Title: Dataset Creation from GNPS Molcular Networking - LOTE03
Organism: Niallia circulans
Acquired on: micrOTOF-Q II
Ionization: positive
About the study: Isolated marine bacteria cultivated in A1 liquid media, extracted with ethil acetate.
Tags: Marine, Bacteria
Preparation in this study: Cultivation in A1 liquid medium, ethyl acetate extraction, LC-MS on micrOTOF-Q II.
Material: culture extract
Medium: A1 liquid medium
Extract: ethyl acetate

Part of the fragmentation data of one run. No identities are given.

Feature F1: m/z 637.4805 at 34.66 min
133.0835:3 297.3033:3 337.2582:3 341.3267:4 355.2606:100 356.2619:29 357.2708:7 373.2729:32 374.2816:4 385.3546:6

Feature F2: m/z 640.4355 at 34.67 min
133.0807:14 299.3077:20 300.1841:14 315.3020:17 333.1794:15 341.3408:25 342.3341:25 343.3138:26 355.2647:63 356.2606:100 357.2771:35 358.2742:15 373.2760:20 374.2846:21 385.3562:27 457.3197:18 480.8060:14 596.4341:14 623.5050:20 625.4778:21 637.5070:23 638.5202:46

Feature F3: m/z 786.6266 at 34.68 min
287.2593:12 293.2293:8 315.2865:8 317.7038:12 339.8060:11 345.3000:7 347.3088:9 367.2553:9 403.3423:12 407.2794:12 421.3477:7 465.4950:7 483.3440:9 507.4919:9 524.3834:14 629.4391:8 645.4072:7 680.5757:9 753.5959:7 769.6082:11 770.5748:16 786.6177:100

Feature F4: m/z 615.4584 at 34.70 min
265.1766:23 281.2466:34 283.1671:40 309.1938:42 341.3349:43 342.3626:30 353.2167:40 363.3150:35 385.3601:36 415.2520:100 416.2469:31 441.2531:33 461.2582:22 468.4010:40 485.3098:25 542.7808:24 547.2899:30 558.4120:22 591.3775:32 597.4649:73 613.3974:52 613.5208:27

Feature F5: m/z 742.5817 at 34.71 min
89.0502:8 103.0323:7 105.0610:8 292.2173:8 309.2788:9 315.2920:9 329.3068:9 330.2996:14 349.2694:13 359.2986:8 369.3848:10 373.3470:8 411.3327:9 475.3916:13 543.4888:7 591.3914:8 681.4837:8 725.5418:25 727.5806:15 740.0003:9 740.5488:16 742.5884:100

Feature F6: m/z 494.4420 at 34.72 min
89.0481:23 281.1259:21 283.1697:51 283.3015:26 284.2583:15 285.2910:43 325.3027:23 326.3679:13 329.2878:22 329.3656:30 330.3118:34 387.3741:23 395.3639:18 412.2507:10 414.2762:22 460.3887:15 477.4054:26 479.4034:23 491.4702:15 492.3640:25 492.4903:19 494.4483:100

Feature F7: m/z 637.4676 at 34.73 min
112.1088:8 274.1693:8 309.2935:14 315.3025:13 341.3466:14 343.3234:9 344.2203:8 355.2621:100 356.2566:19 359.2774:11 373.2720:18 374.2906:8 385.3375:8 386.3865:8 405.2612:8 447.3470:8 503.3282:10 579.4821:10 584.4603:8 623.5402:21 634.4708:22 634.6035:14

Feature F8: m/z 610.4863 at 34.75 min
95.0379:19 103.0599:64 130.0630:21 272.1632:35 282.2355:23 285.1932:22 309.2741:19 311.3096:28 322.2523:29 341.1756:21 341.3502:22 385.3605:42 386.3768:23 491.2927:29 516.5113:21 584.5435:26 593.4680:100 594.4788:65 595.4607:42 598.7468:23 607.8278:29 608.5975:83

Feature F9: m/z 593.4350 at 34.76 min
101.0670:20 269.2451:100 270.2592:21 284.2553:20 287.1849:17 299.2955:37 309.1688:24 310.1757:36 323.2252:20 327.2014:17 341.3354:25 343.3172:29 404.3096:17 405.3653:21 426.3639:18 463.4001:30 476.3100:19 503.2963:19 578.4916:22 579.4603:66 590.5602:23 591.5470:45

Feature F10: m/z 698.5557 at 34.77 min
285.3010:10 309.1877:10 309.2781:17 311.3118:17 313.3059:11 315.2825:17 329.3831:9 332.3237:8 340.1758:8 341.3421:13 386.3737:14 395.2721:8 447.3005:10 493.2554:12 505.3545:8 679.6261:10 681.4822:16 685.4990:13 690.5125:10 696.4985:12 696.6288:12 698.5545:100

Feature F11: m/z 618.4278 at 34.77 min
114.0578:29 254.1296:36 266.1461:30 281.2387:99 282.2474:36 283.1626:64 333.1982:43 353.2283:64 385.3670:36 397.1324:40 415.2767:31 465.2660:36 535.4552:34 557.4429:31 558.4301:71 559.5090:32 573.3082:36 582.4827:32 598.4881:44 615.5358:100 616.4305:95 616.5573:99

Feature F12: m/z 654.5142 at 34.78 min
103.0430:36 283.3013:27 297.3141:16 303.2327:18 309.2832:16 310.2747:15 311.3030:28 336.2935:13 341.3624:16 385.2350:19 413.2964:17 414.3654:13 429.2789:19 459.2970:25 461.4417:14 597.4786:23 613.5257:15 635.4756:13 637.4818:19 638.4950:37 652.5571:42 654.5047:100

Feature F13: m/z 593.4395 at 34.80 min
97.0951:21 101.0506:22 261.2505:20 269.2423:83 270.2609:21 272.2965:20 299.2927:100 309.1774:31 331.1958:36 341.3325:39 344.2329:20 346.2764:20 353.2241:59 398.2551:23 403.2186:23 450.2493:21 461.7504:21 577.4650:51 579.5029:36 580.4658:27 591.3943:43 591.5527:54

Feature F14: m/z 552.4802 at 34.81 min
268.1631:6 285.2790:53 286.2824:8 297.0862:7 298.3310:21 299.3552:9 301.7021:6 343.3272:67 344.3058:24 361.3260:10 367.2871:6 382.3992:7 395.2997:10 401.3546:11 402.3694:6 415.2950:6 423.3384:10 424.3280:6 534.5597:6 535.4448:23 536.4649:12 550.6152:100

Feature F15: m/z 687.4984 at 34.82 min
101.0578:100 103.0624:16 277.6946:28 291.7163:16 299.7055:14 321.7415:15 322.7196:16 323.2065:17 333.2354:14 385.2924:18 389.2072:15 407.4347:18 413.2246:18 427.3831:16 455.2762:21 472.3282:24 496.3729:16 503.3231:17 563.4033:14 594.3862:16 684.5805:33 685.5324:60

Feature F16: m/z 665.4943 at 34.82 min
115.0764:29 262.1946:72 279.1902:27 287.2684:33 291.2066:45 302.2145:35 302.6887:31 311.2820:55 327.0778:28 347.2135:47 353.1982:27 361.2755:29 370.4001:28 389.2256:31 391.2807:27 486.3399:27 512.4114:28 593.6496:28 618.8323:28 662.6698:31 663.4611:100 665.4855:43

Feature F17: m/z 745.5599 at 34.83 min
97.0578:22 117.0930:32 263.7041:23 285.2749:26 291.2021:24 311.3168:46 329.3243:27 341.3525:37 342.3337:25 349.2546:26 355.2381:21 359.3355:21 369.3657:30 407.2764:22 427.4003:26 435.3810:21 465.3150:25 503.3444:26 523.3876:29 725.6227:22 743.6016:100 745.5695:58

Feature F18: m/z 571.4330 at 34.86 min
263.2057:16 276.2105:19 283.2743:14 289.9564:18 297.3047:15 309.1514:20 316.2903:37 329.1886:15 333.1546:16 350.1506:18 371.2277:100 382.2723:31 384.2723:18 385.3516:25 481.7000:20 529.3502:19 551.6599:15 555.4890:16 568.7497:15 569.3182:27 569.4734:45 571.4344:42

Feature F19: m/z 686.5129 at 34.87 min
101.0548:61 269.2029:7 278.2021:9 286.2990:8 292.1999:8 329.3028:10 331.7375:10 333.2121:22 337.2387:8 341.3467:11 342.3462:8 350.7588:7 353.1969:7 387.2219:9 407.3083:8 487.3038:8 507.3765:13 511.3918:11 530.3615:11 583.4528:8 667.4914:11 684.5607:100

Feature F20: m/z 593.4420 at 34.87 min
97.0545:19 99.0715:16 115.1045:17 269.2460:100 276.1696:17 288.1977:18 299.2918:38 311.1981:19 342.3401:23 343.3246:19 357.3326:22 395.2846:18 405.3688:23 473.2929:23 489.3329:17 494.3599:19 503.4681:20 579.4882:71 590.5803:25 591.3914:27 591.5399:57 591.8294:18

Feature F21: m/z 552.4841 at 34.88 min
108.0996:7 285.2790:29 286.2764:22 298.3560:6 299.3509:6 313.1895:5 327.1966:7 337.3061:5 339.3568:5 343.3242:60 358.1652:6 401.3703:9 402.3532:6 445.2918:5 450.3563:6 479.3766:6 515.3329:7 535.4412:17 536.4437:10 549.5402:8 550.0668:5 550.6214:100

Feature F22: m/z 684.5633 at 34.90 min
101.0589:15 269.1938:5 270.7450:4 277.7071:5 283.2734:5 285.2878:10 300.2496:6 306.7568:4 320.8102:6 329.3074:5 333.2244:6 341.3416:10 342.3507:5 350.2452:7 387.2318:5 412.3062:5 472.2913:8 537.4218:5 588.3819:5 653.5260:6 667.4998:6 684.5646:100

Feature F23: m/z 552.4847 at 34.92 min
132.1078:11 281.2079:10 282.2862:11 283.1527:11 285.2832:87 286.2697:21 298.3396:21 311.2466:10 320.2336:16 326.1920:11 343.3170:100 344.3209:44 353.2370:18 361.3261:14 401.3668:24 402.3363:10 419.3681:10 461.2827:11 521.3450:10 535.4437:42 536.4603:13 550.6246:92

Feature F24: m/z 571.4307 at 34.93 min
278.1636:31 278.2622:42 283.1588:73 294.1772:35 303.1841:48 311.2022:73 316.2998:37 341.4190:40 343.3388:35 351.1965:35 371.2350:100 372.2196:31 378.2968:34 421.2632:32 423.3018:38 457.2996:35 475.3327:31 510.4058:37 553.4116:61 555.4522:47 568.5043:72 569.3709:64

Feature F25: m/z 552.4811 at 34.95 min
111.1144:10 221.1414:9 285.2748:53 286.2755:26 298.3510:11 299.2890:23 313.1703:13 313.3244:13 343.3269:77 344.3195:30 392.3052:9 401.3521:27 500.4868:9 510.4862:9 513.3859:13 517.4536:9 532.4618:12 535.4400:48 536.4713:13 538.3676:10 550.4786:33 550.6301:100

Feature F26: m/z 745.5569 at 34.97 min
117.0907:50 270.7061:21 273.1741:18 291.2251:70 292.2240:23 299.7550:18 325.3199:21 329.3124:22 341.3434:37 349.2671:27 349.7527:21 368.2832:29 369.3634:42 407.2874:47 411.3590:18 547.3434:20 662.4479:18 725.5986:22 741.6456:22 742.6222:24 743.5956:100 745.5582:40

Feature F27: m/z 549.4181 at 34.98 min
90.0716:22 107.1183:26 281.2051:19 283.2838:27 285.3289:24 297.3141:20 299.3571:28 307.1692:20 311.1418:22 324.1422:22 343.3053:100 347.2155:18 359.4223:18 380.3436:20 398.2569:20 401.3679:29 406.2958:19 476.3607:34 535.4609:30 536.4398:19 546.5095:27 547.4698:19

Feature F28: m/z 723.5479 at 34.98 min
95.0733:37 99.0721:37 105.0626:35 115.0682:45 117.0807:100 177.1172:40 271.1989:45 283.3145:32 284.2569:32 291.2271:48 302.1974:43 325.2339:37 335.2466:34 342.3234:36 349.2442:72 405.3157:40 407.2846:58 465.3210:40 505.3544:35 523.3690:88 529.3765:53 721.4985:45

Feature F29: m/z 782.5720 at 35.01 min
101.0597:81 269.7083:58 271.2160:100 275.2054:57 293.2094:60 307.7059:53 309.1703:74 309.7033:57 311.3204:65 323.2024:60 323.7218:62 343.3219:47 343.7452:66 346.7120:43 367.2620:73 367.7643:58 370.3622:46 469.3125:47 509.3590:43 519.4193:44 604.4003:47 769.5856:44

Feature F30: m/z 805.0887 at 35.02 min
283.3004:14 284.3027:17 292.2088:9 295.6935:11 311.3398:10 321.7401:10 339.2271:9 341.3373:100 342.3410:22 344.7457:13 349.2568:14 359.7644:10 367.2560:9 369.3659:13 396.8546:12 399.3837:29 407.3073:14 427.4185:17 457.4188:12 465.3255:12 505.3348:14 631.5375:17

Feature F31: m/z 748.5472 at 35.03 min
262.2020:35 270.6989:35 283.2977:49 288.8027:32 291.2173:39 300.7482:29 311.3245:85 331.2327:31 341.3311:50 349.2460:29 353.8120:38 369.3774:62 382.3124:32 399.3785:48 407.2911:38 427.4163:85 465.3334:35 489.3338:47 540.3989:41 576.4818:34 622.4081:37 746.5558:100

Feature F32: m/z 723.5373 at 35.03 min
117.0768:23 262.1938:32 270.7090:36 291.2117:65 292.2216:35 300.2147:22 328.7372:27 341.3423:39 349.2542:84 369.3668:29 407.3010:100 411.3810:22 412.2860:29 465.3396:38 482.3473:24 483.3651:24 523.4131:42 530.3791:28 540.4103:30 680.5134:31 721.4987:39 723.5419:26

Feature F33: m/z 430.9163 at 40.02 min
109.0712:7 128.9649:8 158.9614:100 159.9593:8 160.1795:5 200.0253:5 268.1385:6 294.9454:44 300.0145:4 301.1537:7 302.2456:5 310.2893:10 311.2838:17 327.1876:6 359.1195:6 392.8961:4 393.0927:5 404.9449:5 415.1419:6 416.2593:5 428.3519:5 429.3021:25

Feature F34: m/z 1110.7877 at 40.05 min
158.9623:7 294.9419:5 301.1326:3 430.9145:100 431.9165:12 432.9049:4 471.9373:6 566.8900:31 702.8608:24 838.8290:49 839.0709:4 839.8589:8 840.8201:4 974.8323:4

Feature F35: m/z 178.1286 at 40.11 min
103.0491:18 105.0666:100 106.0726:10 122.0917:4

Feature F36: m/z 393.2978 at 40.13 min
81.8984:2 99.0196:6 103.0497:10 105.0640:28 122.0404:2 143.9844:6 149.0232:16 257.1269:6 259.0665:7 261.1142:5 281.1679:4 300.1527:8 303.1090:4 310.3405:2 322.2068:4 328.9836:8 349.0454:2 352.0934:5 357.3115:5 375.3427:3 378.2630:3 393.2966:100

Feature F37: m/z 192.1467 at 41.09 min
103.0503:18 105.0674:100 106.0709:10 122.0931:6

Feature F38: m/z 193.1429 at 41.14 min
103.0506:18 105.0674:100 106.0705:10 122.0927:5

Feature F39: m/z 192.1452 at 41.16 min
103.0501:18 105.0674:100 106.0705:10 122.0939:6

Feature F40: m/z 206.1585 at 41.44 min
103.0506:21 105.0674:100 106.0700:10 122.0940:7

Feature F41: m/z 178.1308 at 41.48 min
103.0506:16 104.0516:4 105.0677:100 106.0696:15

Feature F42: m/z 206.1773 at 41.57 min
103.0507:22 105.0674:100 106.0700:10 122.0938:8

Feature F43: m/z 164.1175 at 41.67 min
103.0518:14 105.0669:100 106.0711:11

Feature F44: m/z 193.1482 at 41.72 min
103.0505:19 105.0672:100 106.0702:10 122.0939:4

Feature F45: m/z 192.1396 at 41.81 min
103.0508:17 105.0673:100 106.0703:10 122.0934:6

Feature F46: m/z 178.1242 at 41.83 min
103.0505:24 105.0677:100 106.0723:10

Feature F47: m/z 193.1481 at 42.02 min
103.0504:19 105.0673:100 106.0695:10 122.0936:6

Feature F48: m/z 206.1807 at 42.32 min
103.0503:22 105.0670:100 106.0703:10 122.0943:7

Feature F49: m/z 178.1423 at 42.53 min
103.0501:26 105.0669:100 106.0697:11

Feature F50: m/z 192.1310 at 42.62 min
103.0508:18 105.0672:100 106.0698:10 122.0946:5

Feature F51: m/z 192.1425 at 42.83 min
103.0505:20 105.0673:100 106.0706:10 122.0932:7

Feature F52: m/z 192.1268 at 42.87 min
103.0509:20 105.0672:100 106.0702:10 122.0939:6

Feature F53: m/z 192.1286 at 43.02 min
103.0506:19 105.0672:100 106.0698:10 122.0931:5

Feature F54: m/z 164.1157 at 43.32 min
103.0503:13 105.0666:100 106.0701:14

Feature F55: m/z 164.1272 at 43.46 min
103.0499:13 105.0672:100 106.0695:15

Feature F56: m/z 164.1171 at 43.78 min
103.0507:17 105.0668:100 106.0710:14

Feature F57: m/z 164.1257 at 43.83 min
103.0498:14 105.0665:100 106.0692:11

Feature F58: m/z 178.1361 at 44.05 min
103.0518:16 104.0599:4 105.0662:100 106.0712:10

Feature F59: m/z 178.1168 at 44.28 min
103.0505:17 105.0665:100 106.0721:11

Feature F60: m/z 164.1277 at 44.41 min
103.0503:18 105.0668:100 106.0693:11

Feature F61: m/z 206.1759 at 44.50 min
103.0505:24 105.0672:100 106.0709:11 122.0946:7

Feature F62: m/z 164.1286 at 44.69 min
103.0490:12 105.0672:100 106.0702:10

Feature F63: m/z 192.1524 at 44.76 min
103.0505:20 105.0672:100 106.0700:10 122.0946:5
